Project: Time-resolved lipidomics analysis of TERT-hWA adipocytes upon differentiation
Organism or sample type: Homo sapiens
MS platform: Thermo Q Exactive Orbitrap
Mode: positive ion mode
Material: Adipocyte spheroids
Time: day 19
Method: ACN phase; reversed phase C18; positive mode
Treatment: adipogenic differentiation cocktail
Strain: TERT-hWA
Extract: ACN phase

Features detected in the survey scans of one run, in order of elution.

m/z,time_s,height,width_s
328.358,215,1.6e5,192
254.248,215,2.9e4,27
604.791,215,2.7e4,19
261.222,215,2.6e4,32
422.385,217,1.1e5,72
614.333,217,5.6e4,13
346.296,217,3.7e4,37
457.278,217,2.1e4,27
517.296,220,1.6e5,11
377.327,220,6.3e4,83
389.269,220,3.1e4,35
392.266,220,2.3e4,19
323.190,220,2.3e4,13
428.338,223,9.1e4,11
411.173,223,5.0e4,265
539.320,223,3.9e4,11
420.260,223,3.5e4,64
357.204,223,3.1e4,13
422.348,223,3.1e4,21
332.840,223,2.6e4,27
293.173,223,2.2e4,16
284.222,223,2.0e4,16
456.231,225,9.2e4,171
380.280,225,8.4e4,40
355.282,225,2.8e4,75
550.845,225,1.9e4,19
480.345,228,1.6e5,16
578.349,228,1.1e5,11
760.580,228,8.6e4,11
292.212,228,2.2e4,21
294.192,228,2.1e4,21
576.845,231,4.0e4,232
716.553,233,1.1e5,11
508.858,233,5.7e4,313
506.362,233,3.2e4,11
684.804,233,2.2e4,21
312.363,236,1.7e5,147
492.885,236,4.8e4,232
329.361,236,3.9e4,144
672.527,239,1.6e5,13
404.280,239,1.5e5,11
464.314,239,1.2e5,13
482.361,239,1.0e5,19
404.265,239,9.7e4,13
440.870,239,8.7e4,237
524.376,239,8.6e4,11
313.274,239,6.3e4,198
356.353,239,5.3e4,198
508.378,239,4.7e4,16
498.828,239,3.9e4,197
271.227,239,3.2e4,16
442.828,239,3.0e4,101
332.916,239,2.7e4,19
311.295,239,2.7e4,48
309.284,239,2.6e4,27
694.833,239,2.6e4,40
460.364,241,1.6e5,11
446.348,241,1.4e5,11
474.379,241,8.0e4,11
356.910,241,7.9e4,326
404.820,241,4.4e4,46
330.228,241,3.6e4,123
418.810,241,3.3e4,75
280.097,241,2.7e4,141
644.833,241,2.6e4,80
421.889,241,2.2e4,27
447.249,244,1.4e5,8
425.267,244,1.1e5,13
478.439,244,6.7e4,11
388.255,244,3.4e4,59
408.260,244,3.3e4,27
391.108,244,2.4e4,45
634.802,244,2.3e4,46
711.506,247,1.7e5,11
480.354,247,7.0e4,321
299.259,247,5.0e4,32
420.333,247,2.9e4,24
295.957,247,2.6e4,32
408.920,247,2.2e4,32
310.913,249,2.3e4,27
349.237,252,3.3e4,32
301.293,252,3.3e4,45
339.288,252,2.2e4,13
389.209,255,1.8e5,16
384.254,255,1.5e5,8
275.237,255,3.3e4,80
574.375,260,1.1e5,11
399.395,260,5.1e4,13
354.337,260,5.0e4,13
428.374,260,3.7e4,22
346.880,260,2.9e4,27
524.452,260,2.9e4,27
272.945,260,2.7e4,35
688.764,260,2.6e4,32
641.838,260,2.5e4,16
371.102,263,6.8e4,13
251.165,263,2.4e4,30
709.825,263,2.2e4,19
358.332,266,1.1e5,59
330.301,266,6.3e4,141
385.379,266,3.9e4,11
268.155,266,3.2e4,54
260.150,266,2.3e4,21
688.522,266,2.1e4,19
352.233,268,4.1e4,117
258.170,268,3.4e4,30
401.411,268,3.3e4,54
336.238,268,3.2e4,178
269.175,268,2.9e4,94
328.248,268,2.8e4,22
340.932,268,2.4e4,24
261.222,268,2.4e4,30
370.369,268,2.3e4,40
441.301,271,8.4e4,24
488.375,271,5.6e4,56
430.409,271,4.4e4,83
348.239,271,3.5e4,69
294.192,271,3.2e4,30
360.238,271,2.8e4,72
391.342,274,5.9e4,27
318.166,274,2.4e4,27
1008.742,276,1.1e5,11
550.388,276,6.8e4,16
276.181,276,2.9e4,53
253.216,276,2.7e4,24
546.354,279,1.9e5,16
964.716,279,1.4e5,8
552.404,279,9.6e4,13
486.359,279,4.5e4,35
295.227,279,2.7e4,29
392.374,281,1.6e5,61
347.316,281,9.7e4,19
390.249,281,3.6e4,123
486.798,281,3.5e4,67
524.414,281,3.0e4,11
307.857,281,2.8e4,37
311.295,281,2.8e4,29
323.190,281,2.7e4,40
920.689,284,1.6e5,11
385.235,284,8.3e4,93
306.192,284,3.6e4,123
313.162,284,3.3e4,83
267.121,284,3.1e4,88
276.217,284,3.0e4,21
407.333,287,5.0e4,96
536.803,287,3.1e4,88
389.209,289,1.7e5,11
429.406,289,1.5e5,99
303.290,289,1.5e5,19
325.272,289,8.5e4,21
566.815,289,3.3e4,200
353.248,292,1.6e5,8
363.253,292,1.4e5,131
563.405,292,9.5e4,11
360.238,292,3.4e4,27
548.395,295,1.0e5,8
309.204,295,3.5e4,67
437.268,297,1.4e5,13
533.719,297,1.1e5,11
554.785,297,3.0e4,45
251.164,297,2.8e4,35
313.366,297,2.5e4,27
384.348,300,1.6e5,91
769.548,300,1.5e5,11
519.377,300,1.1e5,11
416.338,300,7.7e4,11
280.212,300,3.8e4,237
560.873,300,3.4e4,19
834.766,300,3.3e4,43
251.201,300,3.1e4,40
252.181,300,2.9e4,99
406.330,303,1.9e5,88
504.369,303,1.3e5,8
334.295,303,4.3e4,91
365.267,303,4.1e4,43
495.834,303,3.5e4,29
329.158,303,3.0e4,67
265.180,303,2.8e4,27
356.280,305,1.1e5,126
340.394,308,9.1e4,27
564.814,308,3.3e4,29
388.255,308,2.9e4,35
323.190,308,2.6e4,22
290.867,311,1.4e5,514
927.503,311,7.5e4,37
450.380,311,4.4e4,80
906.574,311,4.3e4,37
911.528,311,4.1e4,32
508.378,311,3.9e4,11
285.131,311,3.5e4,27
298.347,311,3.2e4,38
327.142,311,2.9e4,32
272.944,311,2.6e4,29
377.269,313,7.7e4,77
444.324,313,4.9e4,67
399.267,313,4.1e4,37
317.305,316,1.3e5,88
466.330,316,8.8e4,11
776.808,316,3.7e4,93
362.363,319,8.4e4,94
